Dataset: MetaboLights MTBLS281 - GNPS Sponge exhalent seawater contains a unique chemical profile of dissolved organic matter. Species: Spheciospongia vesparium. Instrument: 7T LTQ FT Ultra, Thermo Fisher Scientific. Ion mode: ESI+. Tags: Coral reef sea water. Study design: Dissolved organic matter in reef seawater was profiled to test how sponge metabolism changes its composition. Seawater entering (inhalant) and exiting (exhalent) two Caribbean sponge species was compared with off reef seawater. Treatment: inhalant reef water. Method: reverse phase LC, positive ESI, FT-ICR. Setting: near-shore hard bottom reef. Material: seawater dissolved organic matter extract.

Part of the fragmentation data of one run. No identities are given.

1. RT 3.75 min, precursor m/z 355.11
peaks <- data.frame(mass = c(337.1117, 336.1540, 338.0815, 311.1626, 309.0150, 319.0449, 293.1552, 310.1040, 308.1410, 323.1376),
  rel = c(100, 21, 18, 11, 10, 10, 7, 7, 4, 4))

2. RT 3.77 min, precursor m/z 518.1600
peaks <- data.frame(mass = c(500.0587, 259.0684, 501.0293, 482.9815, 499.1865, 482.0227, 474.2430, 464.9265, 388.1759, 472.1592),
  rel = c(100, 48, 39, 21, 20, 20, 16, 13, 13, 11))

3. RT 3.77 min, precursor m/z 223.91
peaks <- data.frame(mass = c(205.9699, 205.0061, 179.9550, 179.0933, 177.9945, 177.0509, 207.0134, 163.9689, 195.0322, 196.0104),
  rel = c(100, 77, 63, 24, 21, 21, 16, 13, 11, 11))

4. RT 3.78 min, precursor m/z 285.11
peaks <- data.frame(mass = c(267.0160, 268.1021, 266.1445, 239.0964, 224.0916, 241.1484, 257.1278, 240.1385, 249.0728, 223.1341),
  rel = c(100, 28, 26, 18, 15, 15, 13, 12, 9, 8))

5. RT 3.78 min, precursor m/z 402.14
peaks <- data.frame(mass = c(384.0476, 385.0513, 367.0295, 366.0394, 356.0656, 358.1026, 340.0905, 392.9943, 357.1297, 349.0252),
  rel = c(100, 38, 21, 16, 12, 11, 7, 7, 5, 4))

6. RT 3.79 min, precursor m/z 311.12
peaks <- data.frame(mass = c(293.0104, 294.0849, 267.1845, 265.1002, 274.9980, 251.0138, 283.1073, 249.1803, 266.1011, 276.0909),
  rel = c(100, 18, 17, 14, 8, 7, 6, 5, 4, 4))

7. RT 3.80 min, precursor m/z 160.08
peaks <- data.frame(mass = c(141.9754, 87.8891, 113.8419, 97.9679, 142.9657, 118.0985, 128.0264, 130.0644, 99.9250, 131.9492),
  rel = c(100, 10, 10, 9, 9, 8, 7, 6, 4, 4))

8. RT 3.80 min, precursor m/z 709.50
peaks <- data.frame(mass = c(691.2521, 692.1859, 690.7099, 672.8469, 665.2429, 674.2621, 663.9610, 504.2230, 647.3649, 629.2917),
  rel = c(100, 37, 18, 15, 12, 12, 11, 10, 8, 8))

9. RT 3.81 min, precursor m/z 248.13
peaks <- data.frame(mass = c(230.0825, 231.0393, 204.2156, 202.1959, 220.1564, 188.1788, 211.9794, 206.0879, 161.9267, 203.1178),
  rel = c(100, 25, 17, 12, 12, 8, 8, 6, 6, 5))

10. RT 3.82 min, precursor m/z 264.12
peaks <- data.frame(mass = c(246.0844, 218.0612, 220.0556, 247.1281, 235.9326, 160.0866, 227.9535, 204.0633, 222.1385, 219.0838),
  rel = c(100, 12, 10, 8, 6, 4, 4, 4, 3, 3))

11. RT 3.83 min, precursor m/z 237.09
peaks <- data.frame(mass = c(219.0118, 163.9763, 120.0028, 191.0521, 220.0640, 193.0624, 175.0363, 209.1080, 192.0373, 195.1183),
  rel = c(100, 67, 24, 19, 18, 14, 13, 11, 6, 6))

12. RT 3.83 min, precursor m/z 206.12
peaks <- data.frame(mass = c(187.9382, 178.0417, 188.9612, 161.9754, 164.0630, 160.1094, 163.0905, 176.0760, 191.0788, 150.1062),
  rel = c(100, 35, 28, 20, 19, 19, 8, 8, 7, 7))

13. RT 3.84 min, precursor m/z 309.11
peaks <- data.frame(mass = c(291.0323, 290.1430, 292.0294, 279.0880, 265.1403, 263.1194, 264.1354, 247.1723, 262.1349, 273.0169),
  rel = c(100, 29, 18, 16, 12, 12, 8, 8, 7, 7))

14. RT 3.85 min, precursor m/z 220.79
peaks <- data.frame(mass = c(174.9974, 203.0489, 202.0584, 204.0504, 179.0741, 177.0118, 174.0995, 178.0106, 193.0444, 176.0608),
  rel = c(100, 59, 41, 14, 10, 10, 10, 10, 8, 8))

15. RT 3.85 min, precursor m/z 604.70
peaks <- data.frame(mass = c(586.1743, 587.1372, 569.0882, 560.1337, 561.2333, 568.0230, 559.2174, 541.9658, 588.1064, 543.0057),
  rel = c(100, 84, 36, 20, 14, 13, 13, 12, 11, 6))

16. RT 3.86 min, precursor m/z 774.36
peaks <- data.frame(mass = c(756.0738, 756.9459, 730.3199, 619.8134, 434.1730, 728.7464, 732.7468, 366.2439, 712.3915, 671.7117),
  rel = c(100, 42, 20, 19, 18, 15, 14, 12, 11, 11))

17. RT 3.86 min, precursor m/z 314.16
peaks <- data.frame(mass = c(296.0157, 296.9227, 268.0682, 278.0362, 254.2295, 286.0690, 270.1338, 252.0479, 269.1306, 226.1234),
  rel = c(100, 25, 13, 12, 10, 7, 7, 7, 4, 4))

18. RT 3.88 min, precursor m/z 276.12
peaks <- data.frame(mass = c(258.0201, 232.0999, 230.0456, 258.9969, 248.1541, 215.9836, 217.1752, 231.2013, 234.0276, 240.0835),
  rel = c(100, 22, 22, 19, 11, 10, 6, 6, 6, 5))

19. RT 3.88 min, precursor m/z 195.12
peaks <- data.frame(mass = c(88.8819, 133.0010, 177.0255, 150.9767, 106.8637, 167.0289, 137.9688, 149.0702, 178.0303, 152.8759),
  rel = c(100, 99, 80, 20, 11, 7, 7, 6, 6, 4))

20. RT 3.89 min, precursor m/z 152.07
peaks <- data.frame(mass = c(134.0655, 109.9070, 135.0182, 123.9373, 110.9634, 82.9547, 114.0436, 125.0345, 107.0289, 112.0872),
  rel = c(100, 94, 49, 48, 34, 18, 13, 12, 12, 11))

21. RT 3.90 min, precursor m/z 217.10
peaks <- data.frame(mass = c(199.0535, 199.9984, 188.9943, 172.9838, 174.1004, 175.0992, 198.1250, 155.0800, 181.1819, 145.1237),
  rel = c(100, 41, 29, 27, 20, 17, 15, 14, 14, 11))

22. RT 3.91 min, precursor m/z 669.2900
peaks <- data.frame(mass = c(651.1593, 652.0530, 650.6340, 625.1625, 615.2195, 633.1458, 624.2455, 646.6622, 609.2334, 606.9938),
  rel = c(100, 36, 32, 29, 22, 18, 15, 13, 13, 12))

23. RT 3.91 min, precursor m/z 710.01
peaks <- data.frame(mass = c(692.1607, 691.2003, 666.2226, 693.1847, 674.1741, 665.0758, 648.2708, 678.1531, 499.2581, 335.3453),
  rel = c(100, 74, 36, 20, 19, 18, 14, 14, 11, 8))

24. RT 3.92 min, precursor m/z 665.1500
peaks <- data.frame(mass = c(647.1072, 646.3264, 648.1589, 628.8145, 621.1312, 602.1818, 620.2104, 603.4522, 623.9285, 529.0057),
  rel = c(100, 42, 34, 18, 15, 12, 9, 9, 8, 7))

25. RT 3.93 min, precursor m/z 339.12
peaks <- data.frame(mass = c(321.1289, 322.0752, 320.2071, 293.0623, 303.0568, 295.0252, 277.1063, 279.0851, 294.0004, 311.1432),
  rel = c(100, 16, 13, 13, 12, 10, 8, 6, 5, 5))

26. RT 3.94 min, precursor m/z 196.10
peaks <- data.frame(mass = c(178.0529, 154.0074, 89.0276, 134.0154, 133.0732, 179.0689, 168.0864, 150.0743, 176.9969, 151.0384),
  rel = c(100, 19, 18, 14, 14, 13, 12, 10, 9, 7))

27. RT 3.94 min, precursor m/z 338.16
peaks <- data.frame(mass = c(320.1513, 321.0903, 292.0757, 276.0776, 302.1225, 294.1665, 293.0952, 278.1318, 309.8887, 303.0237),
  rel = c(100, 42, 20, 12, 11, 11, 7, 7, 5, 5))

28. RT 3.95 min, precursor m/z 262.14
peaks <- data.frame(mass = c(244.0953, 218.0926, 216.0907, 245.0231, 203.0127, 202.0454, 234.2414, 219.9580, 247.1519, 217.0428),
  rel = c(100, 31, 28, 28, 13, 12, 11, 11, 10, 10))

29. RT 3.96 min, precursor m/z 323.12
peaks <- data.frame(mass = c(305.1264, 306.0460, 279.2086, 277.0572, 278.1767, 287.1265, 262.9926, 291.1880, 295.0747, 261.0376),
  rel = c(100, 16, 15, 13, 7, 6, 6, 6, 6, 5))

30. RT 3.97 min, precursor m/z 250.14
peaks <- data.frame(mass = c(232.0842, 201.0189, 233.0734, 203.9676, 205.9817, 222.1187, 189.0852, 190.0328, 169.0109, 176.0501),
  rel = c(100, 21, 13, 12, 11, 6, 5, 5, 4, 4))
